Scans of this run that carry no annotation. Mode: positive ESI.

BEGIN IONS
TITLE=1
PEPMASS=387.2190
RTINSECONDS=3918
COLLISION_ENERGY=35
162.171 20
196.896 14
263.973 19
301.047 10
313.375 13
343.153 26
351.406 13
354.990 31
367.396 22
369.315 100
END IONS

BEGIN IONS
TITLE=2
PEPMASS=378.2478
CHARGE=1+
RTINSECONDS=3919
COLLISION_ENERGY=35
110.849 26
123.050 11
162.913 22
192.789 13
232.287 14
289.335 22
343.045 68
354.096 38
360.039 47
360.879 100
END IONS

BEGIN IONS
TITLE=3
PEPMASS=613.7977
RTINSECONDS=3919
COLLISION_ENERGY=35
495.227 49
502.997 34
524.888 40
530.915 19
549.643 27
550.280 40
566.987 31
568.365 18
594.090 20
595.674 100
END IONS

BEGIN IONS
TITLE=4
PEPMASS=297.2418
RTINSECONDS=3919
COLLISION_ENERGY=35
138.987 6
148.946 3
153.120 4
154.898 3
177.166 3
209.139 5
237.104 8
255.256 5
261.265 6
279.210 100
END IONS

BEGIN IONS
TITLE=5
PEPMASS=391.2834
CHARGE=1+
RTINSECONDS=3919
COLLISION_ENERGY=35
148.915 100
149.964 49
169.162 15
231.134 15
279.156 38
280.021 62
343.364 19
357.064 55
359.975 19
374.208 66
END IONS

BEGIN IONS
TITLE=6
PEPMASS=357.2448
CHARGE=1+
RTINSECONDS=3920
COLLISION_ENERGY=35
247.170 4
251.296 13
255.213 3
265.302 5
314.314 3
315.186 3
323.339 14
331.293 3
341.244 100
342.285 6
END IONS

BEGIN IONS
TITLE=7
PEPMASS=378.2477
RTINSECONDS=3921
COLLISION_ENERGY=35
106.895 13
125.165 12
139.149 12
141.177 31
255.021 15
291.042 11
342.084 13
343.140 19
360.382 100
361.181 37
END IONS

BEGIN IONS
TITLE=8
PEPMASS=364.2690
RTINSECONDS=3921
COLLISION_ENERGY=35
139.065 16
193.165 25
246.789 27
283.097 17
292.953 25
311.127 17
322.720 18
328.990 27
346.233 100
347.182 33
END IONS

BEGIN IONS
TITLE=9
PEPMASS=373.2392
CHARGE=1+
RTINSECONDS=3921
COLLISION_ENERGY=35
108.889 7
158.934 9
269.168 8
292.227 8
311.298 16
326.978 16
332.140 16
337.230 24
355.292 100
356.376 10
END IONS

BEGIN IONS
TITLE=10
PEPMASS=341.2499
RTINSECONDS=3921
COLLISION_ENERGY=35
135.072 30
165.158 35
203.027 39
247.171 45
253.063 62
257.297 60
281.016 55
285.320 45
305.160 67
322.780 100
END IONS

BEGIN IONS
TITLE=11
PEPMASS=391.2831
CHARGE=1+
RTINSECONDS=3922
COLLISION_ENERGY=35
148.955 62
150.106 43
155.161 17
167.008 21
167.899 29
179.203 21
279.026 24
280.039 100
343.284 41
373.959 41
END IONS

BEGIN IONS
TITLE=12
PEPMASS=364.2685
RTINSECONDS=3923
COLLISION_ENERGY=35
163.013 27
292.207 28
310.781 37
312.010 22
314.944 25
328.668 71
329.272 65
333.242 26
346.326 100
347.155 38
END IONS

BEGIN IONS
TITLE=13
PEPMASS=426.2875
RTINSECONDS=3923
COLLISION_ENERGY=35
270.220 26
328.076 13
366.277 27
385.446 13
390.429 19
405.163 14
407.502 48
408.369 100
409.280 21
417.351 18
END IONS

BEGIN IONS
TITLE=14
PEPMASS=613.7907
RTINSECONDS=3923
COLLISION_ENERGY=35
327.340 19
415.355 40
454.847 14
495.000 48
568.434 48
569.338 50
579.928 31
592.177 36
595.322 100
599.145 43
END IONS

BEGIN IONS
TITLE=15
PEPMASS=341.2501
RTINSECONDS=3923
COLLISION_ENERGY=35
199.172 44
203.010 16
209.941 18
247.204 100
248.155 18
253.248 27
295.299 38
299.799 40
305.314 84
312.719 28
END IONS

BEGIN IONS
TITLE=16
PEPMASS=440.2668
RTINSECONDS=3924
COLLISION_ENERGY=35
144.894 42
163.048 32
237.301 25
281.081 27
341.940 26
353.253 29
356.430 54
408.870 22
422.189 100
423.157 66
END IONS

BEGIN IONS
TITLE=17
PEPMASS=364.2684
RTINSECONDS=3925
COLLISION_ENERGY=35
149.075 64
256.943 47
315.259 55
320.106 77
328.370 64
329.006 100
333.227 70
346.159 82
346.843 73
355.964 40
END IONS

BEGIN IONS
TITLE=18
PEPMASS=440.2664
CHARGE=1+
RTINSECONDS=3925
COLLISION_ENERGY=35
191.050 23
236.995 23
269.217 35
304.092 38
329.309 29
395.467 36
405.251 45
421.384 100
422.210 46
423.364 57
END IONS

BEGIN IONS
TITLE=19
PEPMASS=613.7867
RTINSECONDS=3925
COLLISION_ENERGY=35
203.108 13
281.269 26
381.318 23
455.297 100
494.157 26
566.990 23
572.150 13
577.380 35
595.273 80
END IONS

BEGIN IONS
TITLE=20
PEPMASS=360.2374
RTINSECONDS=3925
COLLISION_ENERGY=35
233.179 24
235.231 21
266.022 44
289.070 23
297.058 44
311.172 94
316.811 50
324.961 100
329.206 41
341.265 34
END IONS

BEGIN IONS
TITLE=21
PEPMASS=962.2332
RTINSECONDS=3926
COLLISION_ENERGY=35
649.197 25
782.341 46
807.195 63
916.004 62
925.092 100
943.727 83
944.620 68
947.316 89
END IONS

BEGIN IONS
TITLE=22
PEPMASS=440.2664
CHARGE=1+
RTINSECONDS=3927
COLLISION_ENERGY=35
237.221 26
299.355 15
343.143 70
347.916 65
399.226 20
404.269 58
421.925 100
422.690 32
430.475 54
431.839 68
END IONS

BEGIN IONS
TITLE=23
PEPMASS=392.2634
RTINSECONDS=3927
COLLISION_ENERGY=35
126.846 78
149.011 52
150.078 45
167.817 67
261.010 52
278.926 100
280.061 71
318.247 38
357.147 40
374.362 68
END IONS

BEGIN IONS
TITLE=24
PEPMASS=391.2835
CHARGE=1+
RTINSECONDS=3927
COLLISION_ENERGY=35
149.000 100
149.934 25
167.020 33
179.002 15
184.918 14
279.154 31
280.163 34
326.982 13
343.230 25
374.441 44
END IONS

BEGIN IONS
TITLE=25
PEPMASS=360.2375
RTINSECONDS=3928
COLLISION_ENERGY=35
207.201 17
246.893 14
289.301 43
307.204 20
311.171 52
314.328 14
324.952 100
329.019 22
342.291 68
343.007 62
END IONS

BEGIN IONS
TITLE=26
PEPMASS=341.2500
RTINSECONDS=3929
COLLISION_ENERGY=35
135.073 3
149.080 3
245.128 3
247.249 3
323.296 100
END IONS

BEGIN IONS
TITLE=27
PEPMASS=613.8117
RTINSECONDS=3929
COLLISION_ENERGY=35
270.901 23
297.029 10
367.324 11
381.191 10
399.166 27
411.071 16
559.934 19
567.422 16
595.509 100
596.281 17
END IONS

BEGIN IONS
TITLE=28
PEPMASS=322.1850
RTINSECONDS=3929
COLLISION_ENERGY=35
97.025 22
195.140 16
196.982 11
264.152 26
273.030 9
281.264 13
298.791 9
303.962 100
304.973 8
320.013 9
END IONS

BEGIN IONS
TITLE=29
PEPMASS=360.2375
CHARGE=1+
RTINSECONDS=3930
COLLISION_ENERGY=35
165.059 33
256.060 33
275.071 28
289.080 35
307.201 26
311.196 30
324.346 100
325.171 51
342.029 79
343.110 49
END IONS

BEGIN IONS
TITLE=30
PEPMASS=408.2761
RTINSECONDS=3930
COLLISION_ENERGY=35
210.946 23
215.247 23
249.249 21
323.365 25
348.330 24
359.146 31
372.834 57
389.967 100
391.220 96
399.281 32
END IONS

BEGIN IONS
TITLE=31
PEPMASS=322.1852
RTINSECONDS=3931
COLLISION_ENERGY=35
99.115 19
144.948 5
169.062 13
217.216 21
230.908 8
248.305 5
272.883 7
298.817 8
304.063 100
305.063 19
END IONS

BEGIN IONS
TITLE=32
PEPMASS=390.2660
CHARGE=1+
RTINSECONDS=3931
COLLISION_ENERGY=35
167.219 7
273.058 3
298.920 7
301.219 4
311.035 9
341.224 100
355.282 42
359.117 8
371.876 9
373.190 5
END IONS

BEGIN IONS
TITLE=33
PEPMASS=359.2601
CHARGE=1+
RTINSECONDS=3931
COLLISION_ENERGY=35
127.881 5
187.211 5
246.928 4
310.263 3
323.353 7
328.173 3
341.263 100
342.143 9
END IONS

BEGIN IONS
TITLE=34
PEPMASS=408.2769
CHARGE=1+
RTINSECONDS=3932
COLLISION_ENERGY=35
227.151 50
337.254 20
348.740 22
353.154 23
359.400 23
363.214 30
370.004 26
390.079 86
391.194 100
399.397 72
END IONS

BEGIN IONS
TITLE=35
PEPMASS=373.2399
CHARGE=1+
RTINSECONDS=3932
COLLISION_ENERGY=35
209.183 12
239.155 6
276.950 5
284.125 7
323.114 4
327.234 4
332.184 8
349.942 4
355.188 100
356.272 11
END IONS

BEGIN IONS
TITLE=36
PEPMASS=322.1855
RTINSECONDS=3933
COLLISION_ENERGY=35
113.022 5
157.161 3
222.200 6
233.736 7
260.888 6
265.939 9
280.909 22
304.181 100
305.137 28
END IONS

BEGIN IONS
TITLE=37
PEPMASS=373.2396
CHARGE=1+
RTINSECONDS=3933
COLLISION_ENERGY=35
197.144 8
277.218 44
313.018 18
324.317 11
336.820 11
354.863 100
364.730 21
371.325 9
END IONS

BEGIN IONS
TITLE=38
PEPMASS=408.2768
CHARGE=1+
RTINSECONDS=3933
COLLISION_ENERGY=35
247.147 57
276.111 41
285.072 67
297.245 100
323.358 51
341.224 76
355.273 96
357.221 32
359.164 89
390.666 82
END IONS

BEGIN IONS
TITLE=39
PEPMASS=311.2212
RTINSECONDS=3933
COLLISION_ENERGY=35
167.045 6
168.867 7
170.819 8
195.107 7
199.208 14
251.207 10
253.286 10
269.948 7
275.127 19
293.210 100
END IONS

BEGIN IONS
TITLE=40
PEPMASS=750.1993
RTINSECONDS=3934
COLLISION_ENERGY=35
481.010 10
563.603 16
606.150 23
648.357 100
714.163 11
731.848 11
732.618 66
END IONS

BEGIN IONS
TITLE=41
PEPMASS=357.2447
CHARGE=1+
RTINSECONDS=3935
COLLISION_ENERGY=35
229.224 4
234.774 3
245.205 4
311.228 3
321.241 12
323.215 2
339.316 100
END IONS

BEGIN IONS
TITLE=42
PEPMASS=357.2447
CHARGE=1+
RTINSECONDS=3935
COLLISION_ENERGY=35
197.075 7
273.813 9
310.252 10
315.249 4
323.119 15
324.126 10
331.252 9
341.150 100
341.882 11
350.087 9
END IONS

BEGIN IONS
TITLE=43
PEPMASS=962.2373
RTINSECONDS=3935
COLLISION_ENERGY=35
599.230 100
847.396 57
END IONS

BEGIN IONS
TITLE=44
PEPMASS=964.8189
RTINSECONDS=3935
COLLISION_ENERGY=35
440.334 40
465.684 24
711.292 100
840.348 60
893.117 33
END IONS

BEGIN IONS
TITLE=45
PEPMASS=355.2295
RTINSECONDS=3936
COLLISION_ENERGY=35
189.235 7
199.096 3
247.202 3
264.240 4
281.231 5
295.365 3
310.376 3
313.931 27
319.281 7
337.311 100
END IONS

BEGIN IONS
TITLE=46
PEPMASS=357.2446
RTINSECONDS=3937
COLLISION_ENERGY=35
241.221 2
245.307 6
315.931 2
321.259 12
339.309 100
END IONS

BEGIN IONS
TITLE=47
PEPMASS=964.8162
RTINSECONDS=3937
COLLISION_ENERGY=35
695.425 12
765.977 17
920.289 39
936.617 100
END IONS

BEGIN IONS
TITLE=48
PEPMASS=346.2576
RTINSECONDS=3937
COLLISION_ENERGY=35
197.235 11
238.288 16
252.999 12
257.214 16
275.265 20
283.098 9
297.371 53
310.727 50
328.216 100
328.976 39
END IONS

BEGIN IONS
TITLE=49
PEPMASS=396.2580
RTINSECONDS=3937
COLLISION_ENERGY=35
135.979 10
178.831 12
214.894 10
216.970 10
222.181 10
232.931 12
329.263 8
378.132 100
379.117 50
387.395 40
END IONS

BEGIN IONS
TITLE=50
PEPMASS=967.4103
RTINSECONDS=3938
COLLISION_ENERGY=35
541.043 16
812.604 86
918.592 100
922.115 55
END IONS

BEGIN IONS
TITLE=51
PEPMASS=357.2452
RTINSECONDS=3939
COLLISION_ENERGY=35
273.011 2
303.344 3
316.021 3
321.318 10
339.230 100
349.088 2
END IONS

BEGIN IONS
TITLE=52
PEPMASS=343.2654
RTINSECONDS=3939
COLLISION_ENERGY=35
231.282 2
255.284 4
294.203 3
325.285 100
END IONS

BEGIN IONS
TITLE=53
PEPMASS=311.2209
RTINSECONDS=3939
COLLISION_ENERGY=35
150.847 4
197.100 3
201.158 5
222.750 5
237.238 3
241.247 3
270.130 7
275.203 31
283.112 6
293.272 100
END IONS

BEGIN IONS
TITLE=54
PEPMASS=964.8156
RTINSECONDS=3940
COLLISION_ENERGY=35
744.092 25
948.870 100
END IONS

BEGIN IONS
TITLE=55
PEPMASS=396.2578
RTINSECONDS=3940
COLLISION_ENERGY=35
138.901 28
159.026 11
182.045 11
195.080 18
260.310 22
311.284 14
336.413 25
354.877 43
361.118 18
378.232 100
END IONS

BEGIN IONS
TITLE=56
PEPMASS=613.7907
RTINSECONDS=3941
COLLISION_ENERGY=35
330.248 28
367.058 9
455.441 8
550.117 18
559.443 9
567.386 55
581.539 11
594.706 100
596.684 46
605.090 31
END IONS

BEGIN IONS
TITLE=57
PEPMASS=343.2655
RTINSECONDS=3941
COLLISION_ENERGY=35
229.078 2
255.251 2
325.269 100
END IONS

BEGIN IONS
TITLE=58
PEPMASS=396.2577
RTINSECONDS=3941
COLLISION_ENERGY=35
228.303 24
270.600 12
334.988 79
378.882 100
379.551 16
387.139 14
END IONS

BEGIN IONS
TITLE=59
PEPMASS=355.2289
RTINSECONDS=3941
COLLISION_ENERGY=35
225.015 3
227.168 3
239.143 4
243.171 3
249.029 4
261.185 3
281.299 3
313.890 18
319.293 15
337.223 100
END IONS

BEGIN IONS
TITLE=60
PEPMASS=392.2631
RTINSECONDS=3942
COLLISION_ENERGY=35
138.985 29
140.930 17
148.932 100
191.062 18
279.056 25
280.092 52
339.264 53
357.383 26
360.897 62
375.074 46
END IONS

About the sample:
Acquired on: LTQ-FT (Thermo Fisher Scientific)
Run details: blank injection
Dataset: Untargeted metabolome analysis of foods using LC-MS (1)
